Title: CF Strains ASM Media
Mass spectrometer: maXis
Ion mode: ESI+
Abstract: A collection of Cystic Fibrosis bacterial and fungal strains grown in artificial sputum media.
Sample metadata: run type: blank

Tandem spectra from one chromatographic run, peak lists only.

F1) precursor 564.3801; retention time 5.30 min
119.067:242 131.000:234 185.030:226 206.974:172 221.964:211 222.889:242 234.918:164 259.082:164 264.999:172 282.791:164 381.164:191 393.049:156 424.721:207 442.122:164 445.842:176 540.525:172 558.305:156 564.384:999

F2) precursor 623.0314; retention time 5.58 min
103.013:117 125.995:109 224.128:142 276.922:122 290.921:126 331.952:140 357.426:115 391.985:106 396.957:158 411.988:108 413.974:151 475.996:167 477.994:131 540.004:517 558.012:197 559.015:118 621.419:999 623.033:647

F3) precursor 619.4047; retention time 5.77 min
168.012:205 215.065:202 290.932:199 331.954:189 351.955:185 351.986:176 383.142:228 395.968:195 413.973:179 452.897:189 455.988:283 476.001:247 477.994:465 540.002:999 541.017:228 552.655:189 558.016:312 619.401:602

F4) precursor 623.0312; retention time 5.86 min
148.964:292 185.957:232 277.035:281 292.921:251 333.968:236 351.969:225 372.099:232 393.975:221 413.981:326 455.992:318 456.998:221 477.992:296 478.991:262 540.011:764 558.014:674 559.020:273 617.829:221 623.033:999

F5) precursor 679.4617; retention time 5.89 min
149.026:122 175.135:124 222.118:112 246.991:90 400.823:98 422.749:108 434.793:100 457.196:90 512.481:112 517.032:84 518.904:100 522.356:90 539.038:102 549.179:84 565.037:114 622.040:88 645.035:86 679.462:999

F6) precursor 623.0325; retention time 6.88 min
137.136:213 191.971:202 228.972:256 268.978:213 351.945:284 393.973:284 413.980:412 456.001:216 475.991:287 477.987:375 540.009:861 541.006:402 558.022:716 559.063:219 619.360:213 620.297:202 620.364:209 623.035:999

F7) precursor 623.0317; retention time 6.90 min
166.939:205 247.929:224 270.807:197 273.006:167 274.931:167 289.945:252 351.818:219 393.971:178 413.972:211 414.993:172 455.986:397 475.992:257 477.991:827 540.008:999 541.009:252 558.021:309 587.902:175 623.036:602

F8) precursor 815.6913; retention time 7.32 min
124.935:95 146.983:111 149.024:138 184.074:999 185.074:101 185.106:86 189.098:140 325.148:80 426.682:80 486.923:99 555.424:107 578.516:82 582.223:113 590.966:86 649.505:134 675.671:119 707.156:91 718.780:117

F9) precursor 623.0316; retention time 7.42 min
248.975:275 331.957:632 333.963:298 337.828:270 393.974:252 415.979:412 455.144:261 457.989:270 475.988:247 477.990:366 487.195:247 540.007:957 540.072:284 541.417:279 558.018:673 602.176:256 606.677:284 623.028:999

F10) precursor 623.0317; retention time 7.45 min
130.121:245 156.120:297 191.115:306 248.982:306 290.922:241 331.947:241 351.966:241 351.991:280 373.964:245 417.961:310 455.985:547 475.996:306 477.995:822 494.007:336 540.004:999 541.012:293 564.258:254 623.032:797

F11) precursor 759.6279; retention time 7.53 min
184.073:999 227.138:104 308.757:77 332.748:92 357.114:112 384.295:112 414.238:81 462.263:137 521.716:119 591.536:104 592.553:85 618.565:90 624.045:87 656.032:81 668.719:79 705.345:79 716.326:114 727.156:87

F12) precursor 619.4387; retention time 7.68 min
82.945:284 112.094:241 177.116:322 204.977:256 245.939:317 267.276:260 283.182:341 351.289:298 393.967:279 395.164:260 415.956:256 417.018:298 455.988:303 496.001:275 526.042:260 540.018:260 558.017:379 619.440:999

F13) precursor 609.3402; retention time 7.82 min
45.032:65 147.043:94 270.042:76 345.094:91 348.905:92 366.190:78 382.866:82 404.965:65 422.774:111 427.273:71 462.144:71 500.074:65 513.089:74 535.329:130 551.016:71 555.265:76 572.523:94 609.340:999

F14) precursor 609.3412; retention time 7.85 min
84.084:90 120.078:106 177.124:86 179.103:67 190.047:87 216.118:62 231.881:87 242.277:67 256.812:84 284.100:62 317.168:73 334.192:116 343.840:71 365.984:83 457.140:64 517.180:81 518.922:97 609.339:999

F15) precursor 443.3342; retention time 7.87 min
198.867:84 213.023:104 246.978:120 311.150:106 344.729:144 362.131:89 390.766:91 399.234:104 404.265:171 425.262:86 437.312:55 443.337:999

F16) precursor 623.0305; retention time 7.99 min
120.006:162 224.983:159 225.971:159 291.934:148 329.962:151 353.868:157 393.965:319 413.984:197 418.376:165 455.982:235 456.992:151 475.995:345 477.992:321 478.965:194 540.004:861 558.018:405 620.381:151 623.032:999

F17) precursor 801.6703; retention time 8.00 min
58.002:116 92.916:85 96.921:116 104.106:110 175.030:108 184.075:999 185.078:95 191.079:101 238.868:110 303.142:112 374.922:85 394.762:95 413.268:85 496.343:91 499.044:87 583.016:99 769.503:95 799.399:125

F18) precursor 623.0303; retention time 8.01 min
224.962:209 289.943:265 292.977:219 393.968:425 413.980:189 456.009:333 464.034:212 471.252:216 475.998:558 477.992:340 539.684:206 540.003:924 541.018:248 558.021:284 591.213:199 613.202:212 620.459:193 623.032:999

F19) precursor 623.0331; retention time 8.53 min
178.181:257 189.976:199 212.913:195 215.030:195 290.927:195 352.016:214 352.969:217 353.259:203 415.960:311 429.322:192 455.992:496 457.974:199 458.983:195 477.993:496 540.005:999 558.028:203 620.382:195 623.032:315

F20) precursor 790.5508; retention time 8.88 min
123.120:104 184.074:999 185.073:90 186.093:100 196.941:93 216.926:95 284.817:104 309.211:85 330.995:88 339.288:92 361.265:118 441.813:85 495.430:97 524.357:109 602.602:85 605.546:218 606.540:118 689.649:88

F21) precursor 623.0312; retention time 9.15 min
158.168:303 164.939:324 206.894:297 254.920:303 268.926:436 290.000:351 353.955:324 370.795:361 372.938:319 413.975:388 415.971:510 417.249:313 455.977:807 477.985:829 540.003:999 540.075:313 541.042:335 623.032:802

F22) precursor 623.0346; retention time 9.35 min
87.041:299 131.038:324 184.891:295 212.921:377 353.296:324 371.967:304 393.965:352 413.973:357 437.204:314 455.984:367 475.992:502 477.990:671 511.176:299 540.006:999 540.991:352 558.013:546 620.934:324 623.035:898

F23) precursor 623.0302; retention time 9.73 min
115.083:281 211.055:297 233.184:333 264.271:285 269.934:373 288.925:237 309.749:241 352.953:241 395.971:237 413.973:586 420.406:273 455.986:281 475.992:401 476.986:273 477.981:277 540.014:818 541.007:277 623.030:999

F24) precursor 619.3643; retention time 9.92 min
184.174:347 196.865:352 259.972:305 280.186:421 287.952:337 296.940:326 311.259:315 330.843:389 331.949:689 345.009:331 393.973:494 413.970:358 415.973:326 475.991:520 540.002:999 558.023:520 617.424:652 619.363:946

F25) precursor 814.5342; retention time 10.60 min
87.044:450 99.081:166 117.091:297 145.086:242 177.116:156 184.075:309 185.111:163 200.121:999 203.126:228 229.141:467 262.181:274 316.211:161 338.230:158 417.243:208 514.268:158 591.369:148 812.570:153 814.533:287

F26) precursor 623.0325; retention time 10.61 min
80.053:323 99.997:343 206.979:314 254.993:314 265.271:319 291.950:367 396.968:314 455.972:304 475.994:367 477.990:700 540.005:787 558.019:386 560.533:343 577.379:319 619.363:405 619.619:347 620.367:806 623.029:999

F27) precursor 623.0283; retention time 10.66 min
115.084:546 123.082:467 247.935:532 253.262:446 254.253:453 282.279:676 284.287:453 290.000:467 311.003:467 449.285:511 477.987:482 493.759:518 540.004:906 541.031:856 558.013:913 619.367:496 620.373:784 623.031:999

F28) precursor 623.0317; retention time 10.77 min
160.036:404 215.178:410 216.972:335 322.801:387 329.153:392 332.991:364 341.360:392 371.968:341 454.984:346 477.995:375 540.009:918 619.104:370 619.653:416 620.376:549 620.455:571 621.400:439 621.427:404 623.030:999

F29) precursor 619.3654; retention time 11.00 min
90.977:232 131.036:294 149.136:240 185.109:220 216.926:249 223.884:257 240.126:220 244.843:228 256.828:307 257.035:261 264.266:257 270.970:361 282.982:240 339.230:236 428.997:216 541.006:228 616.587:410 619.367:999

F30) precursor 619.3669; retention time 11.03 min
116.142:270 192.026:314 198.862:261 397.218:318 475.989:331 537.862:292 540.006:477 551.697:318 558.002:318 559.517:380 573.369:500 594.926:274 610.955:256 615.631:252 616.090:279 616.592:279 617.107:283 619.365:999

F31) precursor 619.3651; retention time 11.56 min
115.077:248 185.117:252 188.008:213 189.010:205 256.811:201 273.229:325 293.208:217 381.291:236 415.976:283 477.991:333 481.359:201 540.004:197 558.020:236 559.512:294 561.423:217 573.372:453 617.269:221 619.366:999

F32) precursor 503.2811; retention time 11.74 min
80.948:146 162.094:122 184.891:127 201.135:131 216.916:144 287.049:113 313.187:111 318.997:146 393.257:118 397.684:111 411.313:129 457.278:164 458.273:158 500.504:115 501.224:111 501.345:118 501.416:142 503.285:999

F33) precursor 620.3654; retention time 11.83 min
80.946:408 85.048:374 157.099:523 178.011:489 216.829:482 216.934:367 243.287:401 283.266:374 283.831:387 330.998:353 381.315:435 389.255:374 419.322:469 457.484:380 482.350:489 518.980:394 553.982:367 618.599:999

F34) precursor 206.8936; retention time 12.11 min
78.104:104 107.068:97 123.082:72 124.028:77 124.088:253 135.117:84 140.821:80 149.074:89 150.065:999 151.067:75 165.111:80 176.146:59 188.144:87 190.100:75

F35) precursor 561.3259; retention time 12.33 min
132.987:94 162.051:149 241.109:102 252.956:96 282.253:106 338.944:125 339.087:102 384.961:142 399.237:104 407.292:108 413.280:94 457.302:157 503.186:98 515.318:272 558.417:111 559.381:999 559.515:142 561.329:595

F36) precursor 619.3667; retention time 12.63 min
96.920:177 190.895:149 200.919:158 220.955:135 267.188:144 291.040:130 294.991:133 334.355:116 413.970:126 435.223:149 573.371:217 574.378:212 602.576:128 616.550:172 616.642:144 617.264:147 617.393:165 619.360:999

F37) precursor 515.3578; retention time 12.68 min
158.969:106 226.947:102 241.166:102 242.848:108 256.269:150 283.261:131 286.276:141 304.147:112 318.795:135 327.217:110 331.000:110 336.801:120 345.159:102 354.816:131 408.784:112 487.347:116 510.590:125 515.357:999

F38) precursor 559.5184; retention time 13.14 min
87.056:128 90.979:214 110.031:116 110.060:112 135.005:218 158.968:122 252.959:108 270.971:124 273.066:112 326.885:149 355.287:143 377.977:126 390.182:120 398.960:116 457.266:200 494.003:114 515.317:114 559.518:999

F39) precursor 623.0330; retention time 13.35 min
151.945:610 267.932:450 287.952:488 292.915:427 313.268:419 351.963:419 353.008:503 354.137:419 354.743:404 374.072:442 393.968:808 455.760:419 455.976:442 475.991:419 540.004:602 541.013:412 558.007:648 623.034:999

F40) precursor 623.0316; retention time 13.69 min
83.087:151 329.958:228 331.954:185 335.910:133 393.972:204 413.979:131 414.230:131 438.223:151 439.460:142 455.985:155 456.681:138 457.989:159 477.989:409 540.008:715 541.007:123 547.924:123 558.015:187 623.034:999
